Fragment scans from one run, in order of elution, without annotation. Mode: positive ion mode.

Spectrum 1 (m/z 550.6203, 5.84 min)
180.9428 6; 189.0092 4; 195.0632 4; 244.0121 4; 284.8237 6; 298.3503 5; 309.1995 5; 314.7591 6; 355.9602 5; 366.8159 3; 366.9545 6; 403.7003 8; 485.7500 13; 505.3602 5; 507.0914 7; 548.4423 10; 550.6269 100

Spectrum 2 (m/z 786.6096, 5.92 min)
125.0007 2; 184.0743 100; 185.0776 5; 186.0793 1; 524.3783 1; 782.5617 1; 786.6002 47

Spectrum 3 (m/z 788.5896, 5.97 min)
184.0746 100; 185.0772 6; 186.0799 1; 647.5615 2; 786.5981 45

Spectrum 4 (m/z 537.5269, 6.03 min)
80.9486 13; 159.9163 10; 174.9729 6; 180.0778 5; 184.8901 10; 190.9064 6; 198.8638 5; 208.8970 8; 223.8856 6; 271.2693 6; 281.2981 46; 282.2810 100; 283.2851 12; 299.3078 62; 300.3124 32; 301.2900 5; 332.1990 6; 352.8158 6; 371.1248 6; 398.7450 5; 426.7944 6; 446.7022 6; 453.0081 5; 475.3022 5; 496.3268 5; 497.2943 7; 535.4634 6; 537.5349 90

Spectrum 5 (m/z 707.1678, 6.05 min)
80.9522 3; 90.9771 2; 125.8513 2; 167.0477 2; 223.0633 7; 225.0611 2; 235.0436 2; 299.0810 2; 313.1548 2; 342.0311 3; 355.0762 4; 357.0641 5; 369.7751 2; 372.1042 5; 373.0995 2; 421.7515 3; 431.1104 6; 445.1196 2; 446.1144 3; 476.2844 2; 478.8620 2; 495.1490 2; 505.1194 2; 637.3441 2; 658.9904 3; 702.2037 2; 704.3831 2; 707.1699 100

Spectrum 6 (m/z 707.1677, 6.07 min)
80.9479 6; 82.9450 2; 137.1341 2; 158.9735 2; 208.8932 2; 223.0644 4; 235.1656 2; 268.9879 2; 299.0853 2; 301.9766 2; 356.0652 4; 359.2063 2; 371.1174 2; 371.8400 3; 372.1095 2; 374.1070 3; 438.7630 2; 483.8115 3; 497.2115 3; 506.6814 3; 539.7858 3; 567.1616 3; 607.3980 2; 649.5737 3; 703.5605 3; 704.4463 2; 705.5197 4; 707.1712 100

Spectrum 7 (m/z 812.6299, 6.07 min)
125.0005 4; 146.9837 21; 171.1003 5; 184.0741 100; 185.0827 17; 363.9833 4; 506.3611 7; 525.6855 4; 544.3452 4; 603.5343 8; 604.5254 6; 615.5837 7; 625.5197 20; 626.5208 8; 647.5641 13; 648.5607 6; 649.5618 6; 653.5803 4; 749.5112 15; 750.0909 4; 750.5096 21; 775.5027 4; 808.3215 4; 808.5768 57; 809.5873 81; 810.5986 48; 810.6809 5; 812.6179 47

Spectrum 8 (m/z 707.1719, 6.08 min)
80.9492 7; 82.9441 7; 158.9870 4; 159.1182 5; 188.9082 4; 193.1241 3; 225.0360 3; 238.8994 4; 267.0180 4; 320.9616 4; 355.0649 5; 357.0033 3; 357.0786 8; 372.1227 8; 373.1025 8; 423.9933 4; 431.0896 9; 438.8574 5; 446.0411 4; 462.3649 4; 464.1557 6; 470.7247 4; 637.5416 4; 675.2032 4; 703.5562 5; 705.4652 4; 705.5124 4; 707.1653 100

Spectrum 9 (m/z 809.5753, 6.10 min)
86.0941 19; 146.9838 30; 148.9863 7; 184.0321 6; 184.0748 100; 185.0771 10; 190.8971 5; 221.2336 6; 293.1337 8; 300.8123 6; 336.9254 8; 360.2593 7; 376.2436 6; 404.7620 5; 461.6745 6; 506.7556 6; 559.5082 7; 603.5447 14; 604.5441 10; 624.0595 6; 625.5162 32; 626.5177 20; 749.3473 5; 749.5032 43; 750.5059 30; 751.5196 6; 806.5640 8; 809.5821 91

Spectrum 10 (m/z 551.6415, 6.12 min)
80.9441 8; 206.8951 6; 216.9327 8; 230.2470 7; 236.9030 5; 251.1602 5; 258.1058 4; 281.2962 12; 282.2834 4; 282.8213 5; 283.2811 6; 296.2531 6; 298.3405 7; 299.3551 7; 300.3058 7; 311.1624 4; 327.8319 6; 345.3077 7; 350.1462 7; 379.0363 4; 381.3017 9; 382.7557 4; 384.7369 4; 402.1510 5; 427.0561 5; 467.6906 7; 548.5012 8; 551.6334 100

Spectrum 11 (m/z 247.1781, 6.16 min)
124.0878 100; 125.0911 11; 148.0711 3; 148.0906 8; 165.1058 3; 189.1129 4; 205.8603 2; 240.8757 4

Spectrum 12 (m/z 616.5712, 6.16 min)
117.9595 48; 191.9609 100; 206.9724 59; 208.9701 79; 233.9795 56; 247.9353 41; 252.9345 56; 256.7939 65; 288.9459 48; 289.9488 60; 291.9410 71; 302.8229 57; 311.9351 51; 351.9694 79; 369.2236 38; 372.9500 40; 390.2498 62; 390.9658 38; 391.9746 67; 397.7633 62; 441.3023 48; 447.2340 71; 448.7390 38; 457.9877 41; 477.9952 83; 546.1206 48; 559.5117 49; 613.4391 83

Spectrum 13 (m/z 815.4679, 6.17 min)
120.0050 6; 162.8977 5; 184.0769 100; 185.0788 12; 199.0419 9; 285.8159 5; 356.0383 8; 383.0230 6; 422.0152 7; 453.7132 7; 482.7135 7; 485.7314 5; 497.4330 5; 544.6530 6; 547.6290 6; 561.3710 8; 633.0652 7; 633.5160 7; 645.0247 5; 647.5662 50; 647.7199 8; 648.5590 19; 649.5792 14; 732.0955 9; 737.4764 6; 811.6422 6; 812.6122 27; 813.6154 58

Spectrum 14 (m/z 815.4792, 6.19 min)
80.9470 5; 165.0149 7; 183.9644 5; 184.0761 100; 190.9026 7; 228.1999 5; 246.9557 5; 260.9298 4; 284.8165 5; 300.8250 8; 444.8134 5; 450.2872 5; 504.6833 4; 524.3796 5; 525.3810 4; 546.6235 5; 622.5904 5; 638.5162 5; 639.4611 4; 647.5574 54; 647.7584 4; 648.5553 15; 696.8319 4; 793.0234 4; 812.4592 10; 812.6115 45; 813.6166 21; 813.7191 6

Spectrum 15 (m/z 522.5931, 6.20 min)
90.9796 9; 111.1148 8; 163.0769 6; 165.9255 8; 187.9910 5; 190.9013 9; 206.8710 8; 208.9138 11; 237.1538 9; 315.0133 9; 342.7267 7; 352.7986 7; 353.2102 8; 364.7832 7; 371.1838 8; 381.3053 8; 384.1408 6; 385.9729 8; 460.7284 10; 461.2824 5; 487.3381 8; 493.0220 5; 507.0673 10; 519.2524 5; 520.0685 13; 520.2704 6; 520.3378 9; 522.5989 100

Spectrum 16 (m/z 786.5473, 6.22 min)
124.0856 1; 125.0002 2; 184.0747 100; 185.0774 6; 186.0763 1; 524.3622 2; 603.5484 1; 647.5615 3; 648.5594 2; 782.5767 1; 783.5783 1; 784.5837 1

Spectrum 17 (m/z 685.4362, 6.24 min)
151.1454 1; 182.8738 1; 184.0741 1; 258.8316 1; 280.8903 1; 297.8818 1; 318.8588 1; 320.2315 1; 355.1302 1; 361.1611 1; 379.9287 1; 382.7302 1; 393.7740 1; 401.3769 1; 460.7817 1; 491.7080 1; 517.3975 1; 536.8824 1; 538.5289 1; 552.3260 1; 586.4581 1; 615.5565 1; 620.5327 1; 627.0433 1; 665.4730 1; 667.9142 1; 683.4373 2; 685.4346 100

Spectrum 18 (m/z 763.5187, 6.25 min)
99.0926 4; 101.0734 26; 177.9803 5; 178.0753 6; 184.0729 100; 184.8907 3; 249.2630 4; 282.2804 3; 299.0653 5; 302.8098 3; 305.8005 5; 319.8797 4; 341.0198 6; 369.3648 4; 369.8362 3; 373.2342 5; 387.8757 4; 392.7687 4; 401.8441 4; 432.1025 3; 549.7040 3; 623.2559 4; 647.4995 3; 647.5544 12; 719.4736 4; 760.5883 19; 761.0666 5; 761.5813 13

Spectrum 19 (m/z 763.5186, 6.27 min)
101.0727 74; 184.0735 100; 184.1073 9; 185.0802 6; 186.9484 7; 190.9087 8; 208.8895 9; 218.9636 6; 284.8166 6; 364.7767 7; 424.7985 8; 425.7322 5; 491.7417 7; 514.3937 6; 578.5970 7; 581.8199 6; 581.9176 8; 594.8321 7; 598.7789 8; 647.5630 28; 648.5556 16; 688.5261 7; 713.3998 8; 719.4704 5; 724.8720 7; 760.5748 27; 761.5920 15; 763.5173 10

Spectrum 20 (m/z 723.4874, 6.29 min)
97.0648 1; 372.2029 1; 406.7707 1; 415.2427 2; 421.2610 1; 439.1963 1; 495.2720 2; 496.2738 2; 497.2717 2; 551.3305 3; 552.3335 2; 553.3358 1; 607.3868 3; 608.3406 1; 608.3926 4; 609.4543 1; 663.4564 10; 664.4520 4; 665.4603 2; 684.9039 1; 685.3205 1; 685.4356 100; 686.4390 37; 686.5303 1; 687.4410 2; 690.0253 1; 703.4664 2; 721.4694 1

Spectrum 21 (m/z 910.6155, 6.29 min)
80.9485 8; 97.0656 8; 124.0871 27; 185.8792 11; 216.9295 9; 225.7686 9; 238.0072 7; 245.1152 7; 247.1668 100; 248.1746 17; 257.9673 8; 283.0471 8; 302.8284 10; 305.9799 16; 344.7635 8; 410.9477 9; 474.1765 7; 499.7444 13; 527.6748 9; 530.6478 7; 532.9832 9; 545.3412 9; 604.8723 7; 686.4630 12; 687.4515 7; 870.3161 8; 908.5027 46; 908.8578 10

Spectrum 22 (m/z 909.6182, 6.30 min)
124.0853 20; 182.8984 6; 183.0800 9; 202.8847 6; 230.0087 6; 247.1021 6; 247.1687 100; 248.1442 6; 248.1700 23; 305.9820 22; 306.9894 6; 339.0634 6; 340.9607 10; 342.7706 7; 362.8128 8; 362.8418 6; 402.7600 8; 468.7193 6; 492.2335 6; 539.7374 6; 547.6462 6; 566.7053 6; 573.2421 7; 668.5782 6; 685.4600 7; 769.4654 7; 802.5953 6; 866.3098 11

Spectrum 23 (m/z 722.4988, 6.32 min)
188.9079 2; 191.9101 2; 196.9743 2; 226.9592 2; 268.2177 2; 284.8116 2; 308.8871 2; 327.0862 1; 389.1281 1; 420.1779 2; 437.0040 2; 439.2056 2; 495.2747 6; 545.0212 1; 551.3228 5; 552.3207 3; 559.0361 2; 607.3951 8; 608.3901 1; 663.4453 12; 664.4593 7; 685.2936 2; 685.4352 100; 686.4398 50; 687.4502 5; 690.0016 2; 704.4448 2; 719.4965 2

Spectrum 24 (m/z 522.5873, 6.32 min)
121.1034 16; 190.9088 100; 206.9231 21; 295.8603 35; 299.1269 30; 320.7789 15; 321.2401 19; 339.1802 29; 358.1324 20; 364.8045 50; 365.7728 55; 367.8410 29; 384.7446 44; 460.9620 17; 463.3471 41; 480.2864 22; 481.2440 29; 500.0921 27; 520.2902 38; 520.5817 29

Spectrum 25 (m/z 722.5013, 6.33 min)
190.9093 2; 201.0498 1; 251.0128 2; 287.1282 1; 327.1403 1; 369.3617 1; 390.7618 1; 413.2016 1; 414.2672 1; 439.2076 4; 496.2581 2; 551.3283 6; 556.7645 1; 603.9950 1; 607.3938 5; 649.6124 1; 663.4520 18; 664.3738 1; 664.4542 3; 665.4606 2; 685.2994 1; 685.3341 2; 685.4387 100; 686.4401 32; 687.4395 2; 703.4330 2; 704.4786 1; 722.5079 2

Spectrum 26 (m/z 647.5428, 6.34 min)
82.9478 76; 150.9351 58; 190.9006 74; 223.0576 42; 248.8633 92; 264.2759 76; 283.8763 50; 308.8112 42; 310.9771 44; 315.1581 100; 332.7984 88; 356.0913 64; 358.7822 64; 368.8370 52; 369.7858 56; 372.0044 44; 423.1865 70; 441.1357 60; 448.7198 44; 456.7056 48; 476.7770 44; 477.1558 64; 535.6716 52; 539.2236 68; 598.4124 52; 632.6415 88; 643.4731 54; 644.6145 76

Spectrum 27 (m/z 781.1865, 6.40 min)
147.0667 3; 184.0760 53; 223.0672 4; 224.0655 3; 225.0631 5; 282.0721 2; 285.0045 3; 355.0808 14; 356.0759 8; 357.0606 2; 361.0310 3; 362.0431 3; 371.1018 4; 372.0999 9; 375.1018 4; 400.7415 3; 429.0860 3; 430.0918 4; 431.0930 4; 442.0732 3; 446.1219 5; 505.1071 3; 568.8132 3; 647.5491 4; 648.5362 3; 743.2009 3; 770.5663 3; 781.1841 100

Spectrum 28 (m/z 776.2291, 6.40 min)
113.0696 17; 149.0473 17; 191.9025 23; 206.8911 17; 223.0648 65; 267.0035 30; 279.9190 19; 281.0540 19; 283.0509 23; 299.0591 38; 299.1353 19; 355.0674 88; 356.0687 42; 357.0662 23; 359.0256 33; 371.1000 100; 372.1088 20; 397.9738 20; 429.0863 60; 430.0991 27; 431.0935 22; 432.1211 17; 445.1271 26; 447.1156 19; 616.6099 24; 647.5557 22; 647.5823 29; 648.5485 40

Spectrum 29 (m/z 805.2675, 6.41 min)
146.9651 24; 146.9830 58; 179.1050 27; 184.0750 34; 190.9042 29; 198.8724 30; 208.9131 22; 237.1168 32; 272.9620 23; 282.0591 26; 344.7669 20; 349.0875 26; 381.2261 19; 406.7945 24; 421.8935 25; 426.8660 30; 473.3578 34; 578.9148 23; 592.6959 20; 603.5493 57; 625.5298 36; 633.9782 21; 634.7916 24; 664.3147 39; 685.4215 26; 724.8213 28; 749.5077 100; 795.5226 23

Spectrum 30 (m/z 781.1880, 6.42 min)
80.9505 5; 82.9464 5; 167.0552 5; 184.0754 72; 190.9038 6; 224.0614 4; 283.0508 4; 300.0697 5; 313.9485 4; 343.7937 6; 355.0728 12; 356.0744 8; 357.0766 4; 371.1134 9; 372.0943 10; 373.1133 7; 374.1012 6; 431.0770 7; 446.1078 5; 447.1272 12; 505.1228 6; 507.1080 5; 551.3563 5; 607.3900 4; 647.5599 7; 663.4615 4; 778.5648 4; 781.1849 100

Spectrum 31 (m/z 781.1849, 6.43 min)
124.0888 7; 184.0747 83; 218.9148 5; 223.0689 16; 224.0643 5; 268.9972 6; 271.0988 5; 317.2101 5; 342.0129 5; 355.0679 9; 356.0666 8; 371.1076 9; 372.1026 18; 373.0914 11; 382.7980 4; 400.7352 5; 401.7490 5; 417.0717 5; 430.0906 5; 458.1863 5; 546.6394 6; 568.6544 5; 593.3722 5; 647.5599 5; 648.5845 5; 719.0953 5; 778.3990 5; 781.1909 100

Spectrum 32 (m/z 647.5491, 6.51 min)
82.9453 9; 181.0547 10; 184.8940 13; 264.2695 36; 270.8943 9; 284.8208 9; 288.0840 9; 291.0908 11; 308.8867 12; 313.8887 12; 318.8491 10; 319.9881 12; 342.7793 12; 367.1246 10; 372.8828 16; 395.3436 11; 443.1560 13; 493.8770 10; 508.3226 9; 556.2316 11; 587.0191 9; 626.4353 17; 630.6188 9; 632.6477 11; 633.6124 12; 645.4781 11; 645.5092 9; 647.5586 100

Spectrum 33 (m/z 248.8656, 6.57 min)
80.9480 12; 82.9456 3; 107.9665 5; 119.0645 5; 119.1395 7; 124.0873 100; 125.0889 15; 148.0875 15; 191.0055 3; 204.9791 4; 206.1455 11; 230.1480 4

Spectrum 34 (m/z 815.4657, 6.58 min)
141.0894 5; 166.9525 7; 184.0724 30; 184.8832 7; 187.9925 10; 215.0623 7; 218.9135 13; 268.8448 8; 295.1701 5; 305.9749 8; 333.8842 7; 334.8318 6; 343.7845 7; 345.1738 5; 478.9757 6; 479.7141 6; 480.6887 6; 494.9679 9; 647.4967 6; 647.5580 100; 648.5577 38; 649.5710 9; 650.6015 6; 666.4292 7; 687.5625 7; 812.5469 6; 812.6135 29; 813.6096 12

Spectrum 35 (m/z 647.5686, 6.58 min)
80.9482 20; 178.9896 8; 248.8619 9; 264.2722 42; 265.2699 7; 282.2766 11; 284.8035 5; 285.8173 6; 306.8203 6; 313.8912 12; 314.7769 5; 318.1797 7; 399.2130 8; 402.7672 5; 417.1263 5; 461.8641 10; 540.0245 7; 568.9873 6; 585.0050 5; 600.9951 7; 632.5909 5; 632.6343 20; 633.6559 10; 644.6118 12; 647.5619 100

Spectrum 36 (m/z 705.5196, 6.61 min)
80.9472 100; 191.9023 14; 202.9359 12; 216.9260 11; 309.0064 11; 317.9351 10; 336.2549 17; 341.2105 12; 344.1758 11; 352.7945 14; 366.7816 18; 369.8471 11; 371.1077 15; 371.8240 12; 377.1702 11; 401.0995 10; 503.4704 11; 550.4644 11; 551.3204 15; 647.5574 45; 663.4482 19; 701.4271 10; 702.4365 14; 702.5569 18; 703.3692 11; 703.4276 29; 703.4727 17; 703.5716 12

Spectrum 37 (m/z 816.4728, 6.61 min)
80.9474 7; 175.0435 8; 184.0704 20; 185.0790 11; 191.0005 8; 207.8822 9; 224.0595 8; 253.8695 7; 284.9191 8; 285.8095 7; 322.7872 6; 326.0953 7; 366.1953 7; 399.8955 7; 469.9274 6; 565.7715 6; 643.3524 8; 644.5735 7; 647.0490 7; 647.4936 23; 647.5610 100; 648.5640 45; 649.5670 13; 705.5090 7; 715.5273 5; 755.7194 5; 812.6171 12; 813.6036 9

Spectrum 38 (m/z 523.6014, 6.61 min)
149.9600 27; 177.1237 22; 183.0792 15; 190.0515 19; 190.9032 71; 208.8916 15; 234.1561 15; 261.0775 16; 284.8091 25; 286.8471 16; 299.1239 25; 356.1133 19; 360.9981 24; 363.8672 19; 399.1862 16; 423.1744 25; 471.5318 17; 476.2318 19; 495.4104 15; 499.0070 12; 521.2554 15; 521.3549 15; 521.4811 27; 523.6017 100

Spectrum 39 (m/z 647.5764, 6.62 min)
140.9051 23; 177.0236 25; 200.8615 16; 223.0684 24; 252.2772 24; 253.2790 20; 256.0398 24; 259.0107 18; 264.2691 100; 292.8203 20; 295.1152 18; 306.9142 24; 308.8279 15; 311.9249 19; 342.7725 16; 353.1192 17; 369.3596 20; 412.0713 24; 463.0379 18; 467.3133 15; 509.2404 18; 521.3964 27; 521.4390 20; 614.6302 27; 624.6666 19; 632.6302 44; 633.6414 54; 645.5521 23

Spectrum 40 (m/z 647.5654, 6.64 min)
80.9490 10; 132.9911 9; 177.0116 8; 190.9045 14; 210.9742 13; 212.0280 9; 231.0225 8; 237.9466 10; 260.9226 10; 264.2695 16; 316.8199 8; 318.8461 11; 321.1239 9; 341.3239 11; 363.8856 8; 370.4033 13; 408.9626 8; 446.3532 10; 478.7234 11; 584.9583 8; 586.3738 9; 614.6037 12; 632.6388 9; 633.6400 16; 644.6173 16; 645.3299 9; 645.3580 11; 647.5591 100

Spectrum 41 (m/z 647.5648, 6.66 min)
80.9457 9; 129.0461 7; 140.0607 6; 148.9827 6; 154.9673 8; 160.9802 8; 192.0166 8; 196.8645 9; 254.9862 7; 264.2703 37; 308.8158 6; 315.1970 6; 316.0376 7; 316.8524 7; 322.9314 6; 324.8159 8; 366.7843 7; 374.2594 6; 401.9825 7; 549.1163 6; 600.0197 6; 620.8281 6; 625.4125 7; 632.6299 33; 633.6425 14; 633.9382 6; 645.6310 6; 647.5603 100

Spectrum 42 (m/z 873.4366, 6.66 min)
107.9701 17; 245.9540 9; 297.8358 13; 310.8887 10; 311.0128 11; 344.9591 12; 345.7468 9; 345.7785 12; 420.7084 13; 437.1843 12; 451.9567 11; 507.6565 12; 528.8232 8; 535.4740 9; 540.2183 9; 542.8226 9; 548.0073 12; 556.6232 10; 575.0967 12; 647.5594 100; 648.5438 34; 649.5656 12; 705.5205 44; 707.5149 21; 710.2878 9; 810.6110 9; 828.4274 10; 830.9665 10

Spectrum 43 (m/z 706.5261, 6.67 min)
80.9470 100; 82.9470 22; 135.8726 9; 198.8684 23; 200.9589 10; 226.9621 10; 244.8496 15; 332.8170 8; 334.8079 9; 335.1595 10; 358.8647 9; 373.0915 9; 383.1362 8; 385.7787 8; 449.3247 11; 485.3881 10; 537.7352 10; 540.9294 10; 607.4049 9; 615.4704 11; 638.7136 11; 647.5571 68; 648.5576 17; 649.5624 10; 685.5244 15; 703.4039 9; 703.4588 11; 703.5625 11

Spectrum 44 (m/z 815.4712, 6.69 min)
107.9671 7; 184.0753 27; 184.8847 4; 185.0798 5; 195.1005 4; 248.8603 5; 269.0088 5; 341.3125 7; 344.8642 5; 409.7971 7; 421.9659 5; 431.8688 6; 459.2389 5; 487.2123 4; 608.3177 4; 615.3890 6; 631.5944 6; 647.5554 100; 648.5620 31; 649.5665 31; 665.8021 4; 694.8396 5; 773.2957 4; 782.8088 5; 811.4569 4; 812.5981 10; 813.0248 5; 813.6196 8

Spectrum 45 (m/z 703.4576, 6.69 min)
80.9485 100; 82.9433 17; 146.9955 10; 155.1078 9; 190.9026 12; 198.8599 10; 243.9418 10; 306.8211 15; 341.1566 12; 344.9756 11; 350.7187 13; 362.9331 9; 367.8252 8; 369.8596 11; 371.0895 8; 395.2338 10; 412.8555 8; 441.0195 9; 452.6671 9; 523.3094 9; 609.9167 8; 627.0070 8; 633.4857 9; 647.5604 26; 648.5522 19; 664.9890 8; 701.5284 11; 703.4485 56

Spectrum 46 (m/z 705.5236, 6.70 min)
80.9478 100; 82.9456 14; 107.0836 9; 158.9654 12; 214.0145 10; 223.0651 11; 225.0603 11; 240.1079 14; 247.1310 11; 258.9289 10; 274.0442 11; 291.2327 10; 310.8139 12; 327.0792 16; 368.7688 14; 371.1096 20; 400.8365 10; 445.1009 12; 468.2066 9; 515.4398 9; 551.3351 12; 563.4537 10; 616.4942 14; 647.5577 35; 648.5623 26; 663.4600 15; 703.4538 57; 703.5551 13

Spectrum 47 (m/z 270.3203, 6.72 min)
132.9884 8; 230.1355 10; 270.3184 100

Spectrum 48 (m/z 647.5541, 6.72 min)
82.9474 6; 117.9562 7; 148.9337 5; 158.9666 8; 176.0304 5; 190.9023 6; 226.9514 5; 246.8447 5; 252.2741 4; 264.2301 5; 264.2705 26; 282.2763 15; 311.9387 6; 342.8742 7; 351.9082 5; 369.0011 10; 387.2400 8; 428.0100 5; 428.8018 9; 432.8746 7; 505.2702 8; 507.9827 8; 584.1331 8; 591.5387 7; 632.6263 19; 633.6364 5; 644.6000 8; 647.5615 100

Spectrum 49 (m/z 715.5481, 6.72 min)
237.0844 13; 279.1645 8; 283.9713 12; 285.0143 10; 303.0330 13; 313.1396 8; 322.9840 13; 364.7951 12; 372.9852 16; 373.1036 8; 375.1661 13; 383.2828 11; 384.8212 10; 428.9760 17; 460.6846 10; 510.8556 10; 513.0286 8; 513.3937 11; 541.7413 9; 590.1522 10; 642.5022 15; 647.5553 100; 649.5573 16; 669.4138 12; 673.8231 9; 673.9758 8; 712.4966 9; 713.3890 10

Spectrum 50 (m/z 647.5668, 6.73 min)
82.9461 18; 96.9226 7; 142.0720 8; 162.9125 5; 164.9207 7; 179.1777 6; 184.0973 7; 190.8976 5; 218.9284 7; 254.8268 5; 264.2685 37; 265.2732 7; 282.2834 11; 306.8146 6; 337.1198 6; 351.9851 7; 353.2630 7; 369.3432 7; 404.8384 6; 420.7451 5; 477.9269 6; 564.7924 6; 632.6394 21; 633.6248 10; 634.6511 7; 645.4235 7; 645.5074 7; 647.5596 100

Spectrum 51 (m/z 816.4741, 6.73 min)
184.0761 15; 258.9040 6; 270.8635 5; 283.1282 8; 305.1374 9; 316.8451 5; 342.7675 7; 344.7745 5; 359.1682 5; 381.2970 6; 389.9070 5; 427.7479 6; 453.7290 7; 463.1890 7; 465.0301 5; 582.8286 6; 591.5182 6; 593.4378 6; 624.7509 6; 647.5558 100; 648.5647 57; 649.5674 8; 651.2574 5; 655.0025 6; 673.6185 7; 812.6177 12; 813.6204 9; 814.0624 6

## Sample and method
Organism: Homo sapiens
MS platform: maXis
Preparation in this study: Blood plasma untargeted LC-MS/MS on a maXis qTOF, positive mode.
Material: blood plasma
Treatment: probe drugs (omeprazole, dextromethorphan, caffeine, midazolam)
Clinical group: after antibiotics
Time: 240 min after dosing
Method: LC-MS/MS positive mode maXis
Title: INN - Drug Metabolism Blood
Tags: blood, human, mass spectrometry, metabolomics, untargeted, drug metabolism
